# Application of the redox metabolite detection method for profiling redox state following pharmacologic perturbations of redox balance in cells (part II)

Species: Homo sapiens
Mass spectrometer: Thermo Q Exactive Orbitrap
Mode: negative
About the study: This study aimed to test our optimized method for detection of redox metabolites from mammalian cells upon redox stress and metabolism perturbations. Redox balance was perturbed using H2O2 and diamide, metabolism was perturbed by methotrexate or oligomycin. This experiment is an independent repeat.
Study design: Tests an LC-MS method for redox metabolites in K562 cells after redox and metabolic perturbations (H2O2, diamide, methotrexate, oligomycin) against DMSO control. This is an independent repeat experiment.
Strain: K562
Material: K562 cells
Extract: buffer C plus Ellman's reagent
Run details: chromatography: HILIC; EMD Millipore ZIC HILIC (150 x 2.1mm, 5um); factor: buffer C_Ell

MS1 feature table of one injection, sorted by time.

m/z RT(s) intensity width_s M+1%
528.984 486 1.1e5 8 -
315.034 486 9.9e4 11 -
377.035 486 8.8e4 9 -
154.015 486 7.7e4 46 -
257.042 486 7.5e4 10 -
125.007 486 6.7e4 24 -
213.186 486 6.4e4 13 -
374.059 486 6.2e4 11 -
373.063 487 3.8e5 12 -
377.059 487 2.8e5 10 10
91.022 488 9.3e5 41 -
351.075 488 3.7e5 10 10
353.036 488 2.6e5 11 11
349.040 488 2.5e5 10 11
203.054 488 2.3e5 13 -
235.171 488 1.0e5 12 -
195.051 488 1.0e5 11 -
333.069 488 9.6e4 6 -
254.698 488 9.3e4 7 -
130.051 488 8.7e4 93 -
185.007 488 8.4e4 9 -
421.074 488 7.6e4 7 -
398.006 488 7.5e4 7 -
96.978 488 7.0e4 13 -
378.966 488 6.6e4 11 -
403.029 488 6.0e4 9 -
524.987 489 1.3e5 9 10
341.019 490 5.0e5 11 12
211.002 490 4.8e5 13 -
352.094 490 3.6e5 11 -
503.006 490 3.1e5 9 16
405.008 490 3.1e5 11 -
334.047 490 2.4e5 11 -
369.014 490 2.3e5 15 7
355.106 490 2.2e5 8 -
363.038 490 1.8e5 10 -
531.000 490 1.5e5 15 -
337.059 490 1.5e5 8 -
321.045 490 1.3e5 21 -
157.087 490 9.2e4 108 -
297.883 490 8.9e4 25 -
345.105 490 8.9e4 6 -
357.068 490 8.0e4 11 -
624.229 490 8.0e4 6 -
371.137 490 6.9e4 13 38
496.993 490 6.5e4 11 -
387.061 490 6.4e4 6 -
413.072 490 6.4e4 9 -
362.042 490 6.1e4 6 -
335.043 492 7.5e5 16 12
306.052 492 5.4e5 12 -
75.009 493 5.0e5 30 -
563.043 493 4.5e5 9 -
309.064 493 4.0e5 6 -
481.024 493 3.8e5 11 13
163.018 493 1.8e5 13 -
418.996 493 1.7e5 10 -
157.012 493 1.5e5 6 -
414.969 493 1.2e5 16 -
95.980 493 1.1e5 113 -
446.991 493 9.9e4 9 -
694.927 493 9.4e4 19 -
585.025 493 9.4e4 6 -
664.120 493 9.2e4 11 -
308.068 493 7.5e4 13 -
300.040 493 5.8e4 9 -
243.099 493 5.8e4 8 -
678.958 495 8.9e5 19 24
278.057 495 8.6e5 10 8
657.977 495 7.5e5 15 -
313.024 495 3.8e5 10 -
226.000 495 2.8e5 12 -
529.000 495 2.7e5 9 29
340.969 495 2.1e5 6 -
463.013 495 2.0e5 13 -
228.951 495 1.7e5 11 -
110.991 495 1.6e5 17 -
93.035 495 1.6e5 119 -
623.729 495 1.2e5 9 -
246.047 495 1.2e5 11 -
399.096 495 1.2e5 12 -
475.011 495 1.1e5 12 -
72.999 495 9.1e4 13 -
299.062 495 8.9e4 6 -
674.944 495 7.4e4 11 -
197.955 495 6.4e4 9 -
530.075 495 6.0e4 6 -
640.001 495 6.0e4 15 -
324.099 496 5.0e5 11 -
316.976 496 4.8e5 13 -
323.008 496 1.2e5 10 -
507.056 496 7.6e4 13 -
74.007 497 7.8e5 13 -
138.968 497 7.6e5 13 -
142.999 497 7.5e5 6 -
154.963 497 6.9e5 13 -
658.970 497 4.6e5 15 43
197.979 497 4.2e5 15 -
70.557 497 2.8e5 15 -
126.968 497 2.8e5 13 -
262.996 497 2.0e5 12 -
320.983 497 1.9e5 13 -
341.055 497 1.8e5 9 -
76.970 497 1.8e5 124 -
125.007 497 1.8e5 11 -
70.556 497 1.8e5 15 -
114.476 497 1.6e5 13 -
322.994 497 1.5e5 15 -
391.001 497 1.4e5 10 -
129.056 497 1.3e5 113 -
227.104 497 1.2e5 23 -
140.984 497 1.1e5 11 -
250.145 497 9.6e4 12 -
244.011 497 8.1e4 6 -
351.004 497 8.0e4 11 -
333.019 497 7.6e4 11 -
295.013 497 7.1e4 6 -
397.045 497 7.1e4 4 -
564.046 497 6.9e4 11 -
371.067 497 6.1e4 34 -
123.999 499 9.1e5 15 -
108.004 499 6.7e5 13 -
198.986 499 4.1e5 19 -
381.085 499 3.2e5 22 29
639.000 499 3.1e5 11 -
339.977 499 2.2e5 21 -
259.985 499 2.2e5 9 -
426.938 499 1.8e5 5 -
528.079 499 1.6e5 16 39
79.249 499 1.6e5 17 -
186.957 499 1.4e5 11 -
397.008 499 1.2e5 9 -
260.992 499 1.0e5 5 -
252.936 499 9.0e4 10 -
372.950 499 7.6e4 13 -
369.050 499 6.7e4 15 -
356.972 499 6.3e4 9 -
527.028 500 1.0e5 15 -
263.041 500 9.4e4 11 -
660.982 500 7.6e4 15 -
640.996 500 6.0e4 15 -
507.003 501 9.6e5 17 14
509.018 501 6.9e5 17 17
138.020 501 3.3e5 80 -
547.976 501 2.7e5 13 21
396.918 501 2.6e5 11 -
491.008 501 2.1e5 14 -
672.942 501 2.0e5 17 -
353.054 501 1.1e5 18 -
593.943 501 1.1e5 15 15
354.948 501 1.1e5 11 -
317.022 501 9.2e4 13 -
422.004 501 9.1e4 15 -
350.054 501 8.7e4 6 -
316.840 501 8.5e4 8 -
316.961 501 8.3e4 11 -
294.983 501 6.8e4 6 -
254.933 501 6.8e4 9 -
380.987 501 6.6e4 25 -
317.140 501 6.3e4 11 -
289.029 501 6.1e4 13 -
277.057 501 6.0e4 6 -
260.998 502 1.7e5 16 -
330.040 502 7.4e4 9 -
80.917 503 4.4e5 21 -
398.916 503 2.6e5 10 -
132.868 503 2.1e5 30 -
320.092 503 1.8e5 14 -
288.957 503 1.6e5 8 -
290.955 503 1.6e5 9 -
379.016 503 1.4e5 11 -
390.915 503 1.3e5 5 -
447.018 503 1.1e5 14 -
419.988 503 8.8e4 11 -
376.934 503 7.7e4 4 -
465.029 503 7.7e4 15 -
391.033 503 7.4e4 9 -
380.089 503 7.4e4 9 -
409.044 503 7.0e4 4 -
326.073 503 7.0e4 4 -
291.009 503 7.0e4 4 -
344.110 503 6.4e4 4 -
374.938 503 5.8e4 6 -
281.052 504 2.9e5 6 -
401.058 504 2.0e5 9 -
332.057 504 8.2e4 15 -
157.037 505 1.0e6 19 -
309.047 505 3.8e5 10 -
381.032 505 3.6e5 11 -
546.958 505 3.1e5 16 -
226.939 505 2.3e5 8 -
319.031 505 2.1e5 6 -
224.941 505 2.1e5 6 -
245.126 505 1.8e5 15 -
462.005 505 1.5e5 8 -
578.950 505 1.1e5 19 -
382.063 505 1.1e5 19 -
357.068 505 1.0e5 11 -
223.029 505 1.0e5 6 -
322.083 505 9.6e4 6 -
365.054 505 8.9e4 6 -
312.994 505 8.0e4 6 -
550.060 505 7.7e4 6 -
530.016 505 7.6e4 6 -
284.125 505 7.6e4 9 -
316.068 505 6.9e4 11 -
466.032 505 6.3e4 4 -
334.059 505 6.1e4 15 -
508.034 505 5.9e4 4 -
337.042 507 3.8e5 9 18
396.932 507 2.8e5 15 4
182.988 508 6.4e5 11 -
383.048 508 5.8e5 10 23
78.919 508 4.4e5 19 -
291.036 508 2.2e5 6 -
176.028 508 2.0e5 9 -
144.968 508 1.9e5 11 -
226.906 508 1.5e5 8 -
203.104 508 1.5e5 9 -
154.015 508 1.4e5 9 -
482.116 508 1.1e5 6 -
359.049 508 9.6e4 6 -
241.218 508 9.4e4 6 -
268.801 508 9.4e4 4 -
239.115 508 9.0e4 6 -
561.099 508 9.0e4 6 -
246.047 508 8.3e4 6 -
311.063 508 7.9e4 6 -
335.026 508 7.9e4 9 -
333.019 508 7.6e4 6 -
567.001 508 7.4e4 9 -
357.058 508 6.6e4 4 -
307.988 508 6.1e4 4 -
269.962 508 5.9e4 9 -
144.007 510 9.7e5 13 -
245.007 510 7.9e5 14 -
260.980 510 7.5e5 6 -
227.008 510 7.4e5 16 -
83.014 510 6.7e5 26 -
258.982 510 6.1e5 11 4
213.982 510 3.9e5 24 -
321.049 510 3.6e5 10 29
229.002 510 3.5e5 18 -
124.988 510 3.3e5 11 -
277.051 510 3.3e5 11 -
116.007 510 2.2e5 9 -
247.041 510 2.2e5 12 -
194.059 510 1.6e5 13 -
129.056 510 1.6e5 9 -
229.005 510 1.3e5 20 -
362.993 510 1.2e5 6 -
266.804 510 1.1e5 6 -
270.798 510 9.3e4 6 -
361.975 510 9.1e4 6 -
393.085 510 7.3e4 6 -
300.040 510 7.3e4 13 -
456.888 510 7.2e4 6 -
399.201 510 7.2e4 6 -
608.086 510 6.9e4 6 -
413.040 510 6.6e4 6 -
94.925 512 9.4e5 15 -
326.065 512 9.3e5 9 14
182.010 512 6.5e5 28 -
214.997 512 5.7e5 13 -
229.977 512 5.6e5 18 -
246.057 512 5.5e5 17 -
146.867 512 4.3e5 11 -
160.025 512 3.9e5 11 -
72.943 512 3.0e5 9 -
70.946 512 2.6e5 9 -
248.055 512 2.2e5 17 -
103.999 512 1.7e5 9 -
84.009 512 1.7e5 41 -
547.088 512 1.6e5 12 7
328.169 512 1.6e5 15 7
239.077 512 1.5e5 9 -
358.126 512 1.5e5 6 -
319.007 512 1.4e5 9 -
222.992 512 1.4e5 13 -
227.088 512 1.2e5 4 -
261.062 512 1.1e5 9 -
561.972 512 1.1e5 6 -
366.971 512 1.0e5 6 -
271.023 512 9.5e4 6 -
293.010 512 8.2e4 4 -
373.185 512 7.8e4 6 -
392.911 512 7.4e4 6 -
319.081 512 7.2e4 6 -
227.032 512 6.8e4 6 -
265.148 512 6.0e4 6 -
283.959 512 5.8e4 4 -
403.094 513 1.3e5 17 -
88.004 514 1.0e6 19 -
244.023 514 8.7e5 13 -
174.041 514 8.4e5 17 -
105.019 514 5.8e5 21 -
209.989 514 5.4e5 19 -
170.833 514 4.1e5 11 -
162.839 514 3.9e5 21 -
246.020 514 3.5e5 10 -
160.842 514 2.9e5 21 -
233.044 514 2.1e5 6 -
242.007 514 2.0e5 6 -
563.950 514 1.9e5 7 9
247.046 514 1.6e5 6 -
323.063 514 1.2e5 10 -
454.891 514 1.1e5 6 -
246.011 514 1.1e5 6 -
249.025 514 1.0e5 6 -
246.047 514 9.1e4 4 -
297.153 514 8.9e4 6 -
277.944 514 8.9e4 17 -
283.030 514 7.5e4 13 -
286.003 515 4.9e5 9 21
247.004 515 2.8e5 14 -
371.084 515 1.3e5 14 -
226.982 516 2.7e5 16 -
72.993 516 2.2e5 45 -
193.024 516 2.2e5 17 -
223.997 516 1.7e5 7 -
347.076 516 1.3e5 10 -
227.012 516 1.3e5 5 -
276.057 516 1.1e5 10 -
306.100 516 1.1e5 6 -
229.012 516 9.4e4 6 -
596.076 516 9.3e4 6 -
547.169 516 9.2e4 9 -
379.016 516 8.5e4 9 -
227.951 516 8.2e4 6 -
277.033 516 7.7e4 6 -
366.110 517 6.4e5 30 -
369.122 517 8.1e4 19 -
256.050 517 6.5e4 13 -
350.031 518 2.0e5 9 -
134.895 518 1.5e5 9 -
245.959 518 1.1e5 6 -
229.948 518 8.2e4 4 -
551.172 518 8.1e4 11 -
350.078 518 8.0e4 9 -
539.059 518 7.3e4 4 -
228.980 518 6.9e4 9 -
231.051 518 6.6e4 6 -
571.231 518 6.5e4 6 -
237.062 518 6.4e4 6 -
427.127 518 6.2e4 11 -
351.075 520 1.9e5 15 -
352.029 520 1.5e5 7 -
574.095 520 1.2e5 12 16
481.101 520 1.1e5 10 -
197.808 521 6.1e5 28 -
439.149 521 4.7e5 12 21
323.080 521 4.2e5 13 -
228.064 521 4.0e5 13 -
74.025 521 3.9e5 15 -
368.109 521 3.9e5 30 20
195.811 521 3.7e5 28 -
305.052 521 3.3e5 13 14
364.119 521 3.1e5 9 -
355.052 521 3.0e5 14 15
298.115 521 2.5e5 16 4
397.080 521 2.4e5 14 -
199.805 521 2.3e5 28 -
194.050 521 1.8e5 9 -
448.123 521 1.7e5 12 -
133.014 521 1.1e5 17 -
264.161 521 1.0e5 34 -
277.057 521 9.5e4 12 -
401.029 521 9.1e4 4 -
310.078 521 9.0e4 6 -
483.098 521 8.8e4 9 44
534.219 521 7.0e4 6 -
607.135 521 6.1e4 6 -
343.089 521 6.1e4 9 -
309.047 521 5.9e4 6 -
293.052 521 5.8e4 11 -
549.175 522 2.3e5 11 13
112.052 523 6.9e5 9 -
680.249 523 2.5e5 11 32
168.036 523 1.9e5 13 -
423.142 523 1.4e5 11 -
249.109 523 1.2e5 13 -
588.176 523 1.2e5 17 -
137.036 523 1.1e5 28 -
123.999 523 8.9e4 13 -
413.040 523 7.9e4 11 -
230.067 523 7.3e4 9 -
354.073 523 6.6e4 11 -
417.189 523 6.1e4 6 -
412.170 523 5.8e4 11 -
316.117 524 3.2e5 13 4
288.120 524 3.1e5 11 -
166.039 525 6.1e5 13 -
554.213 525 5.4e5 11 18
163.074 525 4.3e5 17 -
436.160 525 4.3e5 13 24
328.079 525 3.4e5 12 5
211.002 525 3.2e5 15 -
334.126 525 2.9e5 19 5
428.110 525 2.4e5 6 -
152.996 525 1.9e5 13 -
